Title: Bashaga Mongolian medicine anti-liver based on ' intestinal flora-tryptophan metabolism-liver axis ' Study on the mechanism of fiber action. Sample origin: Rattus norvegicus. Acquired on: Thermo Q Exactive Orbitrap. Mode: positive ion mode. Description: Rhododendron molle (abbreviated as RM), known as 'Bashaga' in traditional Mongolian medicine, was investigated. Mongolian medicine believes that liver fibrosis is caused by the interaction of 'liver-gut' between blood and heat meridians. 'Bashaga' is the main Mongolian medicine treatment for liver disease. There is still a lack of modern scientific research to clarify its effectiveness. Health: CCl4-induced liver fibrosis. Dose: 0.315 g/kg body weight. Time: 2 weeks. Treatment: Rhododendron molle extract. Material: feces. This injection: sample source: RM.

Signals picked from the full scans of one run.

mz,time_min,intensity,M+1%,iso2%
217.155,2.87,1.3e6,-,-
184.108,2.87,1.1e6,-,-
264.134,2.87,7.9e5,-,-
154.086,2.87,7.9e5,-,-
169.097,2.87,7.0e5,-,-
310.176,2.87,5.9e5,-,-
353.171,2.87,5.2e5,-,-
281.113,2.87,3.7e5,-,-
331.150,2.87,3.6e5,-,-
251.102,2.87,3.6e5,-,-
193.097,2.87,3.5e5,-,-
244.154,2.87,3.4e5,-,-
159.077,2.87,3.3e5,-,-
344.182,2.87,3.1e5,-,-
280.166,2.91,2.4e6,-,-
254.139,2.91,2.1e6,-,-
281.150,2.91,2.0e6,17,-
251.139,2.91,2.0e6,-,-
253.155,2.91,1.6e6,-,-
267.134,2.91,1.6e6,-,-
234.124,2.91,1.2e6,-,-
115.964,2.91,9.8e5,-,-
181.134,2.91,8.9e5,-,-
241.155,2.91,8.5e5,-,-
238.144,2.91,7.0e5,-,-
266.139,2.91,6.8e5,-,-
173.165,2.91,6.3e5,-,-
284.149,2.91,5.3e5,-,-
235.108,2.91,5.2e5,-,-
183.989,2.91,4.7e5,-,-
199.181,2.91,4.4e5,-,-
248.103,2.91,4.0e5,-,-
315.191,2.91,3.8e5,-,-
288.192,2.91,3.1e5,-,-
351.155,2.91,3.1e5,-,-
298.165,2.91,3.0e5,-,-
357.202,2.91,2.9e5,-,-
380.182,2.91,2.9e5,-,-
294.181,2.91,2.8e5,-,-
248.114,2.94,2.4e6,-,-
208.133,2.94,1.7e6,-,-
200.092,2.94,1.1e6,-,-
279.134,2.94,1.1e6,-,-
343.187,2.94,9.5e5,-,-
154.050,2.94,7.8e5,-,-
270.145,2.94,7.6e5,-,-
272.161,2.94,6.9e5,-,-
323.160,2.94,6.6e5,-,-
180.066,2.94,6.2e5,-,-
295.129,2.94,5.2e5,-,-
214.108,2.94,5.2e5,-,-
259.165,2.94,5.1e5,-,-
301.176,2.94,5.0e5,-,-
282.181,2.94,4.9e5,-,-
242.150,2.94,4.5e5,-,-
204.160,2.94,4.2e5,-,-
322.176,2.94,4.1e5,-,-
284.124,2.94,3.6e5,-,-
221.092,2.94,3.6e5,-,-
236.103,2.94,3.6e5,-,-
212.128,2.94,3.6e5,-,-
307.129,2.94,3.5e5,-,-
277.118,2.94,3.4e5,-,-
360.213,2.94,3.2e5,-,-
324.156,2.94,2.9e5,-,-
213.160,2.94,2.7e5,-,-
158.949,2.94,2.7e5,-,-
129.979,2.94,2.6e5,-,-
118.066,2.98,1.9e6,-,-
265.155,2.98,1.9e6,-,-
227.995,2.98,1.7e6,-,-
103.055,2.98,7.7e5,-,-
260.160,2.98,7.1e5,-,-
148.112,2.98,6.9e5,-,-
206.118,2.98,6.0e5,-,-
338.171,2.98,5.4e5,-,-
199.144,2.98,5.2e5,-,-
350.171,2.98,4.8e5,-,-
355.150,2.98,4.8e5,-,-
219.113,2.98,4.5e5,-,-
258.134,2.98,4.2e5,-,-
362.207,2.98,3.5e5,-,-
367.186,2.98,2.6e5,-,-
320.160,2.98,2.3e5,-,-
233.149,3.01,8.2e5,-,-
202.108,3.01,8.0e5,-,-
267.170,3.01,7.7e5,-,-
184.097,3.01,6.7e5,-,-
218.092,3.01,6.2e5,-,-
314.207,3.01,6.1e5,-,-
302.139,3.01,6.1e5,-,-
236.128,3.01,6.0e5,-,-
362.171,3.01,5.7e5,-,-
348.155,3.01,5.5e5,-,-
255.170,3.01,4.4e5,-,-
198.124,3.01,3.6e5,-,-
366.166,3.01,3.4e5,-,-
369.202,3.01,2.7e5,-,-
319.129,3.01,2.3e5,-,-
339.191,3.05,1.1e6,-,-
